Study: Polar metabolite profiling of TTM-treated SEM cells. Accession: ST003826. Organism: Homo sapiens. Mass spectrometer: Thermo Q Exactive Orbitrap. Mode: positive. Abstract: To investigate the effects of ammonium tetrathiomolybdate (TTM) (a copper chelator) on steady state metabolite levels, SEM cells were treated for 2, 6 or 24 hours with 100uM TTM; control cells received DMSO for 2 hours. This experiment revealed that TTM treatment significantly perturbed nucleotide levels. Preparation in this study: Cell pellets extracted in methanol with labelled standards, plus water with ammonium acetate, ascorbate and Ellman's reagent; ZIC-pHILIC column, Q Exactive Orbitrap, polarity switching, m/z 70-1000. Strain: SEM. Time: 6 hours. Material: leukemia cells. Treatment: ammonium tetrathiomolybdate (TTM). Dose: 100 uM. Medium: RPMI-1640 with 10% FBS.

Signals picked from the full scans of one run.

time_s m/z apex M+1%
65 237.197 3.1e6 15
83 790.563 4.0e6 52
83 904.593 2.8e6 51
83 836.546 1.9e6 54
83 838.561 1.7e6 59
83 906.607 1.6e6 48
83 627.536 1.5e6 -
83 788.545 1.1e6 43
84 750.543 2.6e6 50
84 538.521 1.2e6 44
84 722.512 1.2e6 47
84 880.590 1.1e6 57
85 700.573 2.1e6 29
85 702.214 1.7e6 58
85 628.196 1.6e6 59
85 804.553 1.3e6 57
85 748.527 1.2e6 52
86 808.586 1.9e7 48
86 832.587 1.0e7 57
86 806.571 9.3e6 53
86 834.602 9.2e6 51
86 706.539 4.9e6 45
86 836.616 4.0e6 48
86 780.555 3.5e6 48
86 756.555 3.1e6 45
86 766.539 3.0e6 41
86 854.570 2.6e6 53
86 856.585 2.5e6 58
86 794.607 2.4e6 55
86 724.529 2.3e6 48
86 87.399 2.3e6 -
86 770.569 2.0e6 40
86 830.571 1.9e6 62
86 754.574 1.6e6 43
86 858.600 1.5e6 48
86 776.557 1.3e6 53
86 792.591 1.3e6 60
86 776.233 1.2e6 -
86 684.204 1.2e6 64
86 554.177 1.1e6 49
86 798.636 1.1e6 45
86 777.234 1.1e6 78
86 371.102 1.1e6 34
88 760.586 7.8e7 47
88 786.602 6.7e7 49
88 732.555 3.9e7 44
88 788.616 3.2e7 43
88 758.570 3.1e7 49
88 703.576 2.1e7 47
88 810.602 1.9e7 51
88 784.586 1.5e7 45
88 782.571 1.0e7 48
88 812.617 8.5e6 45
88 746.571 6.9e6 42
88 746.607 6.8e6 47
88 718.576 5.9e6 51
88 814.633 5.1e6 47
88 730.540 5.0e6 50
88 744.555 4.5e6 50
88 752.560 4.2e6 44
88 772.586 4.1e6 54
88 768.554 3.8e6 53
88 744.592 3.5e6 47
88 774.601 3.0e6 57
88 84.509 2.9e6 -
88 772.622 2.7e6 45
88 796.622 2.7e6 47
88 768.591 2.6e6 43
88 704.526 2.6e6 50
88 774.638 2.5e6 -
88 701.557 2.1e6 34
88 716.560 1.8e6 43
88 838.632 1.8e6 56
88 818.640 1.6e6 -
88 84.508 1.6e6 -
88 766.575 1.5e6 54
88 81.394 1.4e6 -
88 844.654 1.3e6 56
88 184.074 1.3e6 -
88 800.617 1.3e6 51
88 84.621 1.3e6 -
88 778.575 1.2e6 47
88 794.569 1.2e6 46
88 87.511 1.2e6 -
88 84.285 1.2e6 -
88 798.602 1.1e6 48
89 862.628 1.5e6 55
91 421.318 3.2e6 25
92 393.287 1.1e7 23
92 434.313 7.1e6 26
92 442.038 2.3e6 20
92 718.540 1.9e6 -
92 770.606 1.8e6 -
92 675.544 1.4e6 36
92 87.398 1.4e6 -
92 377.264 1.4e6 22
92 399.251 1.4e6 -
92 775.642 1.3e6 -
95 474.011 2.2e6 -
96 376.260 5.8e6 -
97 149.060 1.1e7 -
97 315.123 2.9e6 -
97 332.150 1.9e6 24
97 311.186 1.2e6 18
98 524.373 1.4e6 -
99 163.076 1.6e6 -
103 360.181 2.9e6 22
103 251.165 2.3e6 17
103 813.684 1.7e6 -
103 269.175 1.5e6 21
105 84.509 1.6e6 -
108 483.065 1.5e6 23
114 264.079 1.3e6 18
115 251.186 1.5e6 15
115 393.160 1.1e6 22
116 335.106 1.9e6 20
116 160.043 1.5e6 -
119 380.164 1.7e6 -
121 226.181 1.6e6 14
123 343.296 1.3e6 -
124 459.069 2.3e6 25
124 517.122 1.3e6 28
133 361.367 2.2e6 16
134 239.149 2.6e6 -
136 192.160 4.2e6 10
138 153.103 1.3e6 9
142 195.123 6.5e6 9
145 360.363 8.3e6 -
145 114.092 1.2e6 -
152 198.077 1.4e6 -
153 125.071 4.9e6 6
156 151.097 2.8e6 7
157 332.332 4.0e7 24
162 221.056 3.1e6 11
162 187.061 1.9e6 11
162 212.056 1.6e6 13
162 138.055 1.0e6 -
163 169.098 8.7e6 8
167 79.021 1.5e7 -
168 417.022 1.3e6 19
170 155.082 1.0e8 8
170 83.061 8.4e6 4
170 140.071 1.2e6 -
171 79.021 1.9e7 2
171 305.304 5.8e6 -
171 123.056 2.5e6 8
171 184.061 1.7e6 11
171 475.075 1.1e6 23
171 179.082 1.0e6 -
171 324.065 1.0e6 17
174 304.300 2.6e7 -
174 199.108 2.8e6 10
179 141.066 7.1e6 8
183 126.055 6.4e6 6
185 95.061 2.6e6 -
185 190.098 1.0e6 -
186 127.087 2.7e6 -
190 139.087 7.7e6 9
190 121.076 7.0e6 8
190 243.113 2.5e6 -
190 289.092 1.9e6 -
191 137.071 1.1e7 7
191 127.039 1.7e6 -
191 208.109 1.1e6 -
193 79.021 5.7e6 -
193 207.074 1.9e6 -
194 185.093 3.9e8 9
194 477.951 3.3e6 18
194 377.163 1.8e6 16
194 343.131 1.6e6 19
195 167.082 2.6e7 8
195 149.071 9.7e6 10
195 193.078 2.7e6 17
195 186.090 2.4e6 -
195 120.068 1.7e6 -
195 257.114 1.2e6 -
196 239.103 1.6e6 -
198 185.084 2.5e6 -
200 95.061 6.1e6 6
200 221.092 2.0e6 -
200 120.068 1.7e6 -
200 289.066 1.5e6 -
201 232.155 7.1e6 11
201 466.909 7.0e6 17
201 474.011 6.3e6 18
201 170.082 3.4e6 -
201 212.056 1.7e6 11
201 111.056 1.1e6 -
201 211.089 1.1e6 -
201 461.360 1.0e6 30
202 113.071 2.2e8 6
202 127.087 1.5e7 7
202 83.061 3.7e6 -
202 878.879 3.4e6 43
202 111.092 2.6e6 9
202 185.099 1.8e6 -
202 109.076 1.6e6 -
203 79.021 7.8e6 -
203 873.924 4.4e6 36
203 451.938 2.7e6 -
